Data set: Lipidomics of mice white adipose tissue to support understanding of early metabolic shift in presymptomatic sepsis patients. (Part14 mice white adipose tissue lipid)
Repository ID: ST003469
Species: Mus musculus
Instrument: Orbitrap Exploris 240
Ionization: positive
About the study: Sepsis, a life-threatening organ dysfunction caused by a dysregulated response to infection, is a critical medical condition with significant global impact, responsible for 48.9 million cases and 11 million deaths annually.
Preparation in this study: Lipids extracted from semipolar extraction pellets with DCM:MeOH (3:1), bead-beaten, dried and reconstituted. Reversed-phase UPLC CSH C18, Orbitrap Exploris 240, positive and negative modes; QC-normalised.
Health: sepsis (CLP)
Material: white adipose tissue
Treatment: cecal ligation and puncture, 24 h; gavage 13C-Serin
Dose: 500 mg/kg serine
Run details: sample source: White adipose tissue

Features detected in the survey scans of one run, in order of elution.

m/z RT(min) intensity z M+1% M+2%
678.567 10.75 9.3e5 1 47 -
537.535 10.75 7.1e5 1 40 -
461.435 10.75 6.6e5 1 27 -
984.236 10.76 1.6e6 1 94 84
615.439 10.80 5.1e6 1 40 14
339.289 10.80 2.6e6 1 26 -
596.516 10.80 2.0e6 - - -
489.430 10.80 1.9e6 1 37 -
650.572 10.81 5.9e6 1 47 10
636.553 10.81 4.1e6 1 41 10
682.541 10.82 8.7e5 - - -
790.612 10.82 8.6e5 1 52 -
562.517 10.83 1.5e6 - - -
675.439 10.83 1.2e6 - - -
613.625 10.84 1.2e6 1 43 10
624.520 10.86 1.2e6 1 44 -
677.455 10.88 1.1e6 1 48 -
661.482 10.89 1.8e6 1 46 10
684.557 10.89 1.6e6 1 40 13
680.582 10.89 1.4e6 - - -
656.525 10.90 4.1e6 1 46 -
824.615 10.92 1.6e6 1 48 -
681.585 10.92 6.7e5 1 33 -
676.588 10.96 1.1e6 1 47 13
822.637 10.96 9.3e5 1 53 -
582.546 10.97 8.6e5 1 44 -
834.219 10.98 1.3e6 1 75 65
655.470 10.99 5.4e6 1 39 13
662.572 10.99 2.4e6 1 50 -
640.530 11.00 1.3e6 - - -
617.513 11.00 1.1e6 - - -
479.446 11.00 9.8e5 1 32 -
798.600 11.04 2.9e6 1 51 -
836.617 11.04 2.0e6 1 57 -
680.524 11.06 6.4e5 - - -
599.504 11.08 1.3e6 1 43 13
451.451 11.08 7.9e5 1 36 -
616.530 11.09 1.5e6 1 36 -
801.651 11.10 2.1e6 1 65 24
774.544 11.11 1.0e6 - - -
465.430 11.12 1.9e6 1 34 -
776.559 11.13 5.7e6 1 50 -
647.465 11.13 1.6e6 1 53 16
726.543 11.13 8.1e5 1 49 13
510.488 11.13 6.5e5 1 33 -
618.510 11.14 1.2e6 1 42 -
467.446 11.22 1.8e6 1 34 5
1044.203 11.23 8.8e5 1 101 97
629.476 11.25 1.2e6 - - -
652.551 11.25 1.0e6 1 37 -
645.505 11.25 9.5e5 1 43 -
489.429 11.25 9.3e5 1 36 -
559.433 11.26 1.1e6 1 37 13
624.520 11.28 3.5e6 1 42 10
640.554 11.28 1.6e6 1 43 10
540.498 11.28 1.1e6 1 40 -
674.536 11.28 9.6e5 1 48 14
523.472 11.29 1.4e6 1 38 8
680.583 11.29 1.0e6 1 45 -
545.454 11.29 8.7e5 1 41 -
645.451 11.29 6.5e5 1 39 -
596.561 11.32 9.1e5 - - -
824.616 11.34 1.4e6 - - -
800.615 11.38 1.6e6 1 50 14
825.619 11.38 6.7e5 - - -
673.560 11.39 6.8e5 1 29 -
702.543 11.40 2.6e6 1 45 11
403.284 11.40 1.6e6 1 29 -
650.572 11.41 7.2e5 - - -
672.557 11.42 1.5e6 - - -
658.541 11.44 3.6e6 1 42 -
778.575 11.44 1.1e6 1 51 -
559.470 11.44 7.2e5 1 40 -
590.515 11.45 1.8e6 1 42 -
834.220 11.49 4.6e6 1 81 69
580.494 11.49 1.8e6 1 38 -
361.274 11.49 1.2e6 - - -
585.449 11.50 8.8e5 1 38 -
401.269 11.50 7.5e5 1 29 -
676.527 11.51 2.7e6 1 43 10
564.535 11.51 7.3e5 1 44 -
582.546 11.54 7.9e5 1 40 -
827.664 11.57 2.1e6 1 55 -
561.449 11.57 1.3e6 - - -
556.494 11.57 1.0e6 - - -
650.536 11.63 1.5e6 - - -
772.620 11.64 1.1e6 1 52 -
754.574 11.66 3.3e6 1 49 13
651.539 11.66 6.5e5 - - -
744.553 11.69 2.7e6 1 48 17
495.477 11.69 2.3e6 1 37 7
692.583 11.69 1.8e6 1 45 -
568.566 11.69 1.3e6 1 39 9
796.622 11.69 1.1e6 1 53 -
582.509 11.69 1.1e6 - - -
512.504 11.69 9.8e5 1 40 -
554.551 11.69 7.3e5 1 41 -
697.537 11.69 7.0e5 1 49 -
748.646 11.70 1.3e6 1 48 -
587.465 11.70 7.2e5 1 41 -
517.459 11.71 8.3e5 1 39 -
611.466 11.73 1.1e6 - - -
540.535 11.73 8.6e5 - - -
616.530 11.73 7.3e5 1 42 -
606.509 11.76 2.3e6 1 41 -
678.559 11.76 2.3e6 - - -
697.481 11.78 5.7e6 1 43 15
648.557 11.78 2.3e6 1 49 -
708.512 11.78 1.1e6 1 47 -
718.600 11.79 3.4e6 1 49 22
738.549 11.79 7.7e5 1 22 -
762.599 11.79 7.0e5 1 39 -
663.454 11.81 2.8e6 1 49 11
662.572 11.81 1.4e6 1 58 -
725.529 11.81 9.1e5 1 27 11
766.611 11.81 8.9e5 1 52 15
625.480 11.82 2.4e6 1 42 10
800.616 11.82 1.9e6 1 53 15
668.525 11.82 1.3e6 1 50 -
641.454 11.82 1.3e6 1 46 15
775.634 11.82 7.3e5 1 48 -
786.496 11.82 6.8e5 - - -
620.525 11.83 5.9e6 1 44 12
676.587 11.83 2.0e6 1 47 8
660.557 11.83 1.5e6 1 53 -
1404.079 11.83 8.4e5 1 94 44
571.509 11.83 8.1e5 1 42 -
653.455 11.84 9.5e5 1 45 15
724.525 11.85 2.0e6 - - -
632.525 11.86 4.2e6 1 44 -
794.569 11.86 1.1e6 1 59 -
745.596 11.86 7.4e5 - - -
1044.203 11.86 6.7e5 1 104 100
637.482 11.87 1.6e6 1 46 10
656.525 11.93 2.2e6 1 49 -
732.554 11.93 1.5e6 1 46 16
750.661 11.93 9.4e5 1 50 -
770.569 11.94 3.0e6 1 51 14
699.553 11.95 1.0e6 - - -
694.598 11.99 2.7e6 1 50 -
586.521 11.99 6.8e5 1 46 -
700.552 12.00 3.2e6 1 45 -
705.507 12.00 7.3e5 1 50 -
840.639 12.01 1.2e6 - - -
395.388 12.01 9.1e5 1 30 -
638.535 12.02 6.4e5 1 42 -
575.504 12.07 1.1e6 1 41 -
403.284 12.08 6.6e5 1 27 -
592.530 12.08 6.6e5 - - -
618.509 12.09 4.8e6 1 46 -
623.465 12.10 1.4e6 1 42 -
639.439 12.10 1.0e6 1 42 16
785.653 12.12 2.0e6 1 51 -
729.562 12.12 1.8e6 - - -
759.638 12.14 3.3e6 1 49 -
728.558 12.18 3.7e6 - - -
778.574 12.18 1.1e6 1 55 -
984.236 12.19 1.5e6 1 93 85
379.284 12.19 8.6e5 1 26 -
782.568 12.19 6.6e5 - - -
650.572 12.20 5.0e6 1 46 11
489.430 12.20 2.9e6 1 34 -
582.510 12.20 1.9e6 1 44 -
1203.971 12.20 6.7e5 1 81 34
353.305 12.21 3.7e6 1 26 4
591.499 12.21 8.7e5 - - -
587.465 12.22 1.0e6 1 40 -
495.477 12.31 1.2e6 1 40 -
1045.204 12.31 6.6e5 1 91 -
713.511 12.34 6.9e5 1 53 -
692.583 12.36 4.7e6 1 49 -
734.632 12.36 6.5e5 - - -
697.538 12.37 2.3e6 1 46 -
740.265 12.37 6.9e5 - - -
748.645 12.38 2.8e6 1 49 -
720.615 12.38 1.6e6 1 45 -
723.632 12.49 9.4e5 1 30 -
759.634 12.51 3.1e6 - - -
723.496 12.52 4.9e6 1 51 19
699.553 12.52 2.9e6 1 50 13
744.616 12.52 2.6e6 - - -
751.664 12.52 1.9e6 1 28 -
736.647 12.53 8.6e5 1 56 14
758.630 12.54 5.5e6 - - -
715.527 12.54 1.0e6 - - -
750.661 12.55 3.5e6 - - -
639.539 12.55 1.9e6 - - -
745.619 12.55 1.3e6 - - -
732.606 12.55 9.8e5 - - -
722.629 12.57 2.1e6 - - -
638.536 12.59 4.2e6 - - -
666.566 12.59 1.5e6 1 46 17
680.583 12.59 8.4e5 - - -
920.330 12.60 8.1e5 1 83 69
798.636 12.61 8.0e5 - - -
813.675 12.62 1.7e6 - - -
643.491 12.62 1.7e6 1 49 14
659.465 12.62 1.3e6 1 39 -
754.575 12.63 6.8e5 1 59 -
815.668 12.66 2.7e6 1 53 21
